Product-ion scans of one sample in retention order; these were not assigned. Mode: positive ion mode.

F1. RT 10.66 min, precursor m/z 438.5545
Major [> 25 %] at m/z 112.9359; 206.8279; 209.0665; 214.2493; 237.1145; 242.2787; 251.1218; 270.3134; 283.8253; 296.1476; 361.3271; 392.8058; 401.8867; 403.8560; 436.3037.

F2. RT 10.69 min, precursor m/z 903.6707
Major [> 25 %] at m/z 226.9505; 515.2438; 575.2612; 661.3047.
Moderate [5–25 %] at m/z 105.0641; 133.0993; 158.9657; 159.9623; 160.9682; 303.1481; 349.1775; 362.9223; 387.8868; 430.9102; 459.2375; 466.5339; 473.2287; 481.5568; 492.2415; 516.2454; 537.9280; 576.2621; 634.8794; 662.3024; 702.8536; 770.8559; 797.7510; 833.5526.

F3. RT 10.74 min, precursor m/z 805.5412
Major [> 25 %] at m/z 669.4709; 670.4752.
Moderate [5–25 %] at m/z 96.8551; 158.9642; 167.0655; 226.9525; 232.0704; 241.1595; 259.1687; 291.1489; 294.9443; 320.8727; 321.2506; 357.2029; 358.1878; 358.4443; 362.9284; 430.9162; 498.9057; 503.3378; 665.5696; 671.4701; 691.4637; 735.5351; 773.5936; 777.5511; 801.6993; 802.5955.

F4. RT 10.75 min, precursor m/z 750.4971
Major [> 25 %] at m/z 709.3809; 710.3814; 711.3821.
Moderate [5–25 %] at m/z 133.9807; 226.9492; 254.8740; 284.8197; 429.2091; 437.2455; 438.5115; 494.5730; 495.5782; 512.4268; 516.8514; 521.2270; 561.3519; 577.5228; 590.4217; 592.8034; 611.4734; 677.3434; 686.4607; 693.3458; 709.3030; 710.2574; 712.3850; 717.4680; 747.8466.

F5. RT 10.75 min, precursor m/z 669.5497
Major [> 25 %] at m/z 198.0468; 211.0551; 226.9505; 313.2723; 339.1915; 357.2019; 358.2065; 362.9255; 413.2260; 414.2317; 430.9168; 503.3320; 504.3390.
Moderate [5–25 %] at m/z 139.0344; 158.9610; 181.0430; 191.0659; 221.1118; 239.0885; 253.1114; 257.2429; 267.1155; 294.9393; 309.1603; 323.1814; 335.2525; 407.2731; 505.3443.

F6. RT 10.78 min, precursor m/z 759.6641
Major [> 25 %] at m/z 171.1154; 216.9236; 226.9496; 362.9260; 458.8548; 522.6008; 556.7742; 627.7812; 631.9320; 647.4443; 648.4542; 649.4603; 695.4860; 702.9240.
Moderate [5–25 %] at m/z 242.9178; 284.8126; 294.8926; 308.1173; 394.8092; 420.9079; 430.3596; 430.9233; 488.8704; 535.3284; 560.3519; 671.0327; 692.4522; 696.5013.

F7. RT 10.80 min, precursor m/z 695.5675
Major [> 25 %] at m/z 133.0582; 138.0258; 152.0679; 158.9571; 165.1567; 184.8885; 239.1111; 253.1036; 294.9335; 306.2440; 313.2684; 321.1399; 339.1880; 339.2346; 340.2896; 350.1941; 357.1985; 358.8089; 382.2675; 388.8562; 447.2996; 487.3506; 502.3722; 529.3472; 686.7551; 693.4680; 693.5262; 693.5888.

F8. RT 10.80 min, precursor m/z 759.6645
Major [> 25 %] at m/z 226.9478; 352.7941; 523.6041; 536.3007; 647.4539; 648.4467; 693.4839; 695.4859.
Moderate [5–25 %] at m/z 158.9613; 216.9294; 243.9492; 285.8142; 288.9249; 320.8710; 362.1796; 378.8934; 379.1453; 407.2878; 416.8626; 422.8738; 424.3976; 430.9128; 467.2744; 488.8683; 516.3438; 556.8608; 576.3265; 727.5024.

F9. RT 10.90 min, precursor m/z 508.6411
Major [> 25 %] at m/z 133.0879; 224.8949; 226.9500; 238.9477; 242.2849; 253.8098; 254.2729; 256.2978; 257.3000; 270.3137; 270.9911; 306.9126; 371.1664; 374.8746; 393.1965; 439.1520; 444.8635; 458.2529; 469.3712; 487.8182; 492.5554; 498.4028; 506.3123; 506.4809; 506.5518.

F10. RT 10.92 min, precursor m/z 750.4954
Major [> 25 %] at m/z 709.3823; 710.3846; 711.3836.
Moderate [5–25 %] at m/z 693.3513; 712.3864; 713.3892.

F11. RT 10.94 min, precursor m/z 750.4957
Major [> 25 %] at m/z 709.3826; 710.3844; 711.3812.
Moderate [5–25 %] at m/z 226.9497; 693.3496; 712.3854; 713.3861.
Minor [≤ 5 %] at m/z 653.3135.

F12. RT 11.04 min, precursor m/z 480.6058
Major [> 25 %] at m/z 155.1010; 178.9289; 215.1062; 226.9460; 228.2646; 229.2701; 244.9465; 253.8726; 254.2755; 256.2980; 258.2836; 266.0853; 270.3290; 283.2650; 293.9454; 347.3790; 394.4318; 411.1068; 413.2038; 413.2645; 440.5075; 442.3097; 465.5017; 465.5318; 477.4798; 478.5061.

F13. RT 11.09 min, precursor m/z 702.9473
Major [> 25 %] at m/z 158.9627; 226.9509; 362.9252; 430.9139; 498.9031.
Moderate [5–25 %] at m/z 158.1103; 216.1679; 237.0506; 290.1033; 292.0354; 325.1393; 361.1367; 379.9052; 426.3515; 431.9145; 432.9120; 456.8402; 500.9103; 566.8862; 568.8021; 628.8984; 634.8825; 659.0430; 669.9638; 670.4629; 699.0048; 699.4756; 700.4769.

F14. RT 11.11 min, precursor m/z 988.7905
Major [> 25 %] at m/z 226.9489; 709.3792; 710.3868; 711.3848.
Moderate [5–25 %] at m/z 156.9865; 316.2300; 318.8687; 336.9229; 342.2244; 362.9323; 409.1947; 420.7900; 446.9245; 475.0861; 485.6860; 488.8781; 497.2900; 566.9395; 609.2707; 644.4421; 651.8781; 693.3387; 712.3864; 719.8585; 761.3866; 851.7985; 984.7581; 985.6225.

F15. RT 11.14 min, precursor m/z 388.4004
Major [> 25 %] at m/z 184.8854; 218.9332; 222.9832; 277.1396; 278.0415; 288.1270; 320.1879; 322.0853; 325.2039; 345.2218; 372.9355; 385.1914.

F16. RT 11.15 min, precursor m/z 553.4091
Major [> 25 %] at m/z 497.2783.
Moderate [5–25 %] at m/z 441.2178; 442.2088; 498.2825; 499.2839; 550.6330.
Minor [≤ 5 %] at m/z 551.6306.

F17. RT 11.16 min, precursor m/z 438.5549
Major [> 25 %] at m/z 53.0570; 98.8828; 153.0387; 172.1241; 191.1346; 214.2525; 242.2863; 295.0596; 305.1683; 308.3403; 333.0383; 342.7217; 360.3179; 362.3423; 362.8043; 371.1636; 378.1030; 383.3767; 390.7733; 416.1432; 428.8820; 436.2511.

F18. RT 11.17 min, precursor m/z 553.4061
Major [> 25 %] at m/z 497.2781; 498.2850.
Moderate [5–25 %] at m/z 216.9174; 226.9492; 441.2111; 500.2832; 550.6292.
Minor [≤ 5 %] at m/z 388.3535; 442.2173; 483.4280; 493.5141; 499.2876; 551.6328.

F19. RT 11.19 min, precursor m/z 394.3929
Major [> 25 %] at m/z 134.0969; 158.9642; 226.9483; 322.2518; 323.2528; 324.2621.
Moderate [5–25 %] at m/z 87.9202; 109.0718; 133.9115; 135.0979; 167.8689; 184.8860; 203.0676; 212.9120; 221.0499; 252.1640; 263.1825; 274.0144; 277.3188; 281.2134; 282.2260; 313.1898; 315.1123; 321.7750; 322.7003; 322.8254; 373.6858; 391.1796.

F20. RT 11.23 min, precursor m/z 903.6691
Major [> 25 %] at m/z 159.0393; 227.0587; 460.4390; 492.4901; 520.4897; 521.5037; 575.5391; 606.5759; 607.5691; 635.5830.
Moderate [5–25 %] at m/z 363.0997; 431.1134; 499.1308; 515.4849; 522.8372; 548.5380; 576.5405; 578.5577; 591.5494; 593.5580; 661.6143; 662.6258; 676.6464; 703.2108; 704.6907; 771.2134; 872.9656; 902.0906.

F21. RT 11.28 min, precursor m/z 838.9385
Major [> 25 %] at m/z 227.0594; 635.1847.
Moderate [5–25 %] at m/z 159.0375; 228.0789; 243.0422; 278.2831; 363.0999; 390.0435; 400.3246; 423.7350; 431.1195; 499.1437; 499.6514; 517.1700; 557.7434; 567.1613; 573.1419; 595.6971; 601.2783; 669.8074; 703.2047; 704.2111; 705.5800; 713.8692; 720.7310; 771.2303; 777.2286; 779.9616.

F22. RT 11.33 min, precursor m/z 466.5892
Major [> 25 %] at m/z 159.0452; 227.0613; 463.5234; 464.7481.
Moderate [5–25 %] at m/z 91.0190; 134.1514; 192.0294; 208.0669; 218.1915; 259.1655; 271.3359; 283.3162; 285.9594; 299.1184; 349.1128; 377.8183; 427.4754; 431.8121; 441.4543; 445.4998; 449.7030; 463.7163; 464.9696.

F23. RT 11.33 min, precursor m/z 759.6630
Major [> 25 %] at m/z 187.0987; 217.1811; 227.0582; 253.1945; 333.0039; 364.1078; 393.4824; 419.1854; 421.0980; 431.1199; 431.7997; 448.1204; 451.4905; 517.5536; 522.8370; 522.8978; 535.5732; 537.5775; 539.0950; 591.2244; 613.0098; 623.2450; 647.7571; 648.7653; 689.7829; 757.3756; 757.9016; 757.9462.

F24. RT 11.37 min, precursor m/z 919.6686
Major [> 25 %] at m/z 227.0574; 448.4406; 476.4819; 477.4920; 491.4747; 505.4971; 506.5115; 518.4854; 519.5301; 535.4925; 536.4993; 549.5055; 550.5132; 562.5278; 563.5336; 564.5446; 578.5623; 579.5685; 591.5486; 604.5522; 609.5468; 622.5813; 623.5782; 651.5965; 701.6733; 901.9893; 902.9913; 918.0155.

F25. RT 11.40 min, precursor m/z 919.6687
Major [> 25 %] at m/z 227.0590; 477.4896; 491.4805; 492.4826; 503.4904; 505.5039; 506.5152; 518.4828; 519.4726; 519.5263; 520.5254; 534.5152; 535.4979; 536.5031; 537.4891; 545.5164; 549.5117; 559.4909; 563.5377; 564.5361; 578.5665; 579.5700; 591.5460; 592.5475; 604.5565; 605.5568; 622.5745; 902.9882.

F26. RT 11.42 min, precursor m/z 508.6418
Major [> 25 %] at m/z 96.9976; 227.0620; 233.2353; 235.2462; 244.0628; 253.9893; 269.9496; 280.7009; 307.0466; 318.9537; 369.3521; 371.3289; 375.0630; 397.4198; 414.9881; 416.2990; 440.3783; 443.1482; 451.9966; 454.0134; 466.5095; 466.7116; 475.0400; 499.3190; 506.7686; 506.7990.
Moderate [5–25 %] at m/z 231.2272; 385.3576.

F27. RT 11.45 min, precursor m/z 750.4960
Major [> 25 %] at m/z 709.7213; 710.7264; 711.7223.
Moderate [5–25 %] at m/z 227.0582; 363.0956; 693.6797; 695.6846; 712.7272.
Minor [≤ 5 %] at m/z 431.1190; 713.7339; 748.9181.

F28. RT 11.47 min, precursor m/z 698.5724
Major [> 25 %] at m/z 227.0603.
Moderate [5–25 %] at m/z 159.0404; 205.8324; 214.2478; 225.2155; 295.0736; 348.7100; 357.3125; 363.0975; 364.1028; 413.4244; 423.0808; 431.1208; 445.5193; 497.5148; 499.1390; 531.6092; 546.5651; 557.1338; 559.1561; 567.1624; 568.1616; 635.1680; 679.0314; 689.4094; 695.5490; 696.2999; 696.9901.

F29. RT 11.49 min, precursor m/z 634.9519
Major [> 25 %] at m/z 159.0383; 227.0596; 363.1012; 431.1209; 499.1397.
Moderate [5–25 %] at m/z 119.1365; 123.8384; 173.0625; 176.8885; 221.2775; 228.0692; 234.2615; 263.2831; 295.0769; 344.3965; 354.9496; 364.1035; 397.2177; 439.7063; 449.5454; 482.7556; 489.5545; 566.6566; 567.1515; 568.1690; 599.1874; 632.7086; 633.4257.

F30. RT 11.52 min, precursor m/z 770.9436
Major [> 25 %] at m/z 227.0606; 363.1008; 431.1205; 499.1411; 567.1609.
Moderate [5–25 %] at m/z 123.1550; 159.0403; 228.0704; 263.2898; 289.2369; 305.3090; 319.3491; 351.6759; 364.1166; 406.9901; 414.7091; 432.1392; 447.0086; 473.1251; 500.1393; 506.2163; 568.1656; 569.1811; 625.2831; 635.1853; 703.2159; 704.2088; 726.6240.

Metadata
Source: Cyanobacteria
Acquired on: maXis
Preparation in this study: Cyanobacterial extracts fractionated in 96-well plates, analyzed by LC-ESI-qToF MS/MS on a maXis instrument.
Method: LC-ESI-qToF MS/MS, maXis
Data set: Cyanobacteria
MassIVE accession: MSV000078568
